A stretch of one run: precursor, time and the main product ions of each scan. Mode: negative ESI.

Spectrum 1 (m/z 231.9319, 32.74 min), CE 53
61.9884  100; 91.9887  6;
91.9935  5; 99.9267  11

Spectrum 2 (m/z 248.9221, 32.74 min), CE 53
61.9886  26; 66.8917  14;
91.9907  37; 99.9271  100;
218.0472  20

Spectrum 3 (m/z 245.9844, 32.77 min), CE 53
61.9884  100

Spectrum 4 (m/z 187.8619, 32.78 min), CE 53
61.9884  100; 141.8696  56;
159.8801  40; 187.8617  5

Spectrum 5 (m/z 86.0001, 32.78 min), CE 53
55.6706  4; 62.5646  4;
64.3894  5; 67.8638  4;
77.4378  4; 86.0003  100

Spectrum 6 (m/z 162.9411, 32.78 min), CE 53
61.9884  100; 118.9942  3

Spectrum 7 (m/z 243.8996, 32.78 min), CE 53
61.9883  100; 91.9903  13;
117.0528  9; 121.0329  10

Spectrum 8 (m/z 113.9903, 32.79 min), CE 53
64.9182  24; 68.9959  100;
69.9993  76; 91.9891  45;
101.8847  27

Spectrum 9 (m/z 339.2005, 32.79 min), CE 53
79.9579  59; 91.9893  36;
91.9941  22; 119.0516  87;
183.0132  100; 183.9843  23;
204.0072  19; 262.2818  18;
339.2017  62

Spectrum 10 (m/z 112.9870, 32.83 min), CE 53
68.9959  100; 112.9872  4

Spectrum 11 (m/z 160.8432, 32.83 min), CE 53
56.0635  4; 71.0455  3;
81.4714  3; 95.6890  4;
98.5944  4; 160.8435  100

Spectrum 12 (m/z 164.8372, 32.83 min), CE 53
58.9156  13; 61.9884  48;
65.9984  13; 164.8379  100

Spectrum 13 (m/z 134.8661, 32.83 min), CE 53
65.0146  9; 76.0393  6;
91.9899  7; 92.0262  16;
99.9269  9; 134.8669  100

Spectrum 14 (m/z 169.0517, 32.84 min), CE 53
85.0298  100; 91.0667  73;
127.8901  77; 169.0517  100

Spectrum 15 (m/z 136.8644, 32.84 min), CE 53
65.0272  15; 65.9987  35;
79.9577  23; 80.9657  22;
104.9577  16; 136.8643  100

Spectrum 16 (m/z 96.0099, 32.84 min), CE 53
50.0034  66; 60.9953  11;
68.0143  100; 96.0100  33

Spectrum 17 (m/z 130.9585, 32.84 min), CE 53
53.5536  40; 53.8791  52;
55.7452  45; 71.8872  52;
72.8027  51; 83.2619  47;
86.9409  100; 105.7013  49

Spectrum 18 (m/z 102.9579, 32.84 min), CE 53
53.9782  23; 59.0139  37;
61.9885  100; 72.9224  23;
100.1161  21

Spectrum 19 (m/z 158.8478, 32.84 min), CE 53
59.9656  51; 68.9960  100;
76.9781  52; 91.9905  79;
118.9123  55; 155.1172  60

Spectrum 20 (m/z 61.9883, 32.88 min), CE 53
61.9884  100

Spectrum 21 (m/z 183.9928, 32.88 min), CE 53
68.9959  100; 69.9993  65;
112.9872  12; 113.9906  15;
137.9065  4

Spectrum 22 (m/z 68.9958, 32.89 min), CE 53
69.0095  100

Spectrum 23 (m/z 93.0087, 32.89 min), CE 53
64.0069  39; 65.0147  100;
65.9986  45; 93.0103  100

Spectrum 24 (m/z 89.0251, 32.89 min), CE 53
50.7361  8; 52.8159  12;
56.2549  12; 64.2282  12;
64.6599  12; 71.7355  11;
89.0250  100

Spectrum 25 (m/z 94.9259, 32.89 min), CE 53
50.2718  40; 53.1068  38;
62.0928  42; 63.7799  48;
69.6791  43; 73.9020  41;
94.9264  100

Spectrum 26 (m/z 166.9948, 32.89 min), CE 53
53.0812  10; 68.9959  100;
91.9942  16; 104.9505  12

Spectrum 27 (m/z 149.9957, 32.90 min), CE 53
78.0522  49; 85.8738  64;
91.9933  100; 108.0221  68

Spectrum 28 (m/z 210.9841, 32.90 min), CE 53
68.9959  100; 91.9894  72;
137.8208  47; 157.9274  48

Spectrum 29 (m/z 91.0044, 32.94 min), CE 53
51.7201  99; 53.2950  83;
67.9481  93; 72.4046  91;
73.2638  100; 78.7033  83;
79.3074  87; 82.9620  86

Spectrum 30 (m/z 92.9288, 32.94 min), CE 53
64.0068  22; 65.0147  100;
65.9987  57; 66.0101  24;
92.9292  60

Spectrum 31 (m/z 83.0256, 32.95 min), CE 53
51.1732  6; 79.6981  7;
80.7471  7; 83.0256  100

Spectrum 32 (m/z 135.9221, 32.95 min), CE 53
61.9885  100; 74.9719  5;
104.0540  6

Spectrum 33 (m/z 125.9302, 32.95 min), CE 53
54.9426  15; 65.9988  27;
91.9896  27; 125.9301  100

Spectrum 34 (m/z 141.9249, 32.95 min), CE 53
60.0481  25; 61.9885  56;
99.9269  100; 109.9354  76

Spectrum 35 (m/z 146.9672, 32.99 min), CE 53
61.9884  100

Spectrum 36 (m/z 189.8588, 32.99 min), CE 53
61.9885  100; 143.8666  55;
161.8772  29; 189.8593  5

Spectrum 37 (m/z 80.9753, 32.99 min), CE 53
60.1994  93; 64.3562  100;
64.7641  94; 74.6460  87

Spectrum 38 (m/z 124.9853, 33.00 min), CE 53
61.9884  100; 96.9612  11

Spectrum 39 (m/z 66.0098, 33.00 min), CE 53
59.9146  1; 66.0098  100

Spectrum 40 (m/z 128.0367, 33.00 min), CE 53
53.6716  31; 64.1860  33;
86.7141  53; 115.6256  43;
128.0370  100

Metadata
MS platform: Thermo Q Exactive Orbitrap
Run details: run type: pooled QC; chromatography: HILIC; Merck SeQuant ZIC-HILIC (150 x 2.1 mm, 5 µm); sample source: Quality Control; treatment group: Quality Control; material: Duodenum
Title: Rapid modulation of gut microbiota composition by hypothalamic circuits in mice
